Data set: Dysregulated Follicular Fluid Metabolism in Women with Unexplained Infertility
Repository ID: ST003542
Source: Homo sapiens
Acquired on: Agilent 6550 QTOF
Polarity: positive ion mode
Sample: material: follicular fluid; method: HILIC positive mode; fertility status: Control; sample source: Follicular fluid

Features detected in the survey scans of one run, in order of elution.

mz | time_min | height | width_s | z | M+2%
218.9173 | 0.29 | 1.3e3 | 43 | - | -
214.2505 | 0.45 | 1.2e3 | 29 | - | -
253.1623 | 0.52 | 1.3e3 | 29 | - | -
183.1305 | 0.52 | 1.2e3 | 19 | - | -
296.3279 | 0.52 | 1.1e3 | 38 | - | -
662.5254 | 0.52 | 9.4e2 | 33 | - | -
564.5796 | 0.52 | 9.3e2 | 43 | - | -
319.1288 | 0.61 | 1.5e3 | 38 | - | -
318.0961 | 0.61 | 1.2e3 | 33 | - | -
678.4833 | 0.61 | 1.1e3 | 24 | - | -
408.2601 | 0.61 | 1.1e3 | 38 | - | -
366.2000 | 0.69 | 1.6e3 | 38 | - | -
158.1507 | 0.69 | 1.3e3 | 43 | - | -
394.2128 | 0.69 | 1.2e3 | 33 | - | -
206.8912 | 0.77 | 1.1e3 | 38 | - | -
411.1072 | 0.84 | 1.1e3 | 24 | - | -
386.0438 | 0.99 | 7.6e3 | 93 | - | -
708.4863 | 0.99 | 7.0e3 | 16 | - | -
284.3283 | 0.99 | 6.6e3 | 18 | - | -
442.1057 | 0.99 | 4.5e3 | 129 | - | -
429.3135 | 1.07 | 8.1e3 | 20 | - | -
556.4365 | 1.07 | 7.9e3 | 20 | - | -
458.3431 | 1.07 | 7.4e3 | 19 | - | -
576.4057 | 1.07 | 7.2e3 | 23 | - | -
468.3848 | 1.07 | 7.0e3 | 20 | - | -
644.4874 | 1.07 | 6.8e3 | 12 | - | -
600.4618 | 1.07 | 6.8e3 | 20 | - | -
531.3827 | 1.07 | 4.6e3 | 12 | - | -
688.5146 | 1.07 | 4.4e3 | 12 | - | -
318.2359 | 1.12 | 8.0e3 | 8 | - | -
487.3571 | 1.12 | 7.9e3 | 15 | - | -
287.1436 | 1.12 | 7.8e3 | 11 | - | -
272.2552 | 1.12 | 7.6e3 | 11 | - | -
319.2972 | 1.12 | 7.4e3 | 8 | - | -
256.2606 | 1.12 | 6.9e3 | 15 | - | -
444.3354 | 1.12 | 6.6e3 | 19 | - | -
257.1985 | 1.12 | 5.5e3 | 27 | - | -
273.1282 | 1.12 | 5.4e3 | 11 | - | -
534.3415 | 1.12 | 5.3e3 | 21 | - | -
552.3507 | 1.12 | 4.2e3 | 24 | - | -
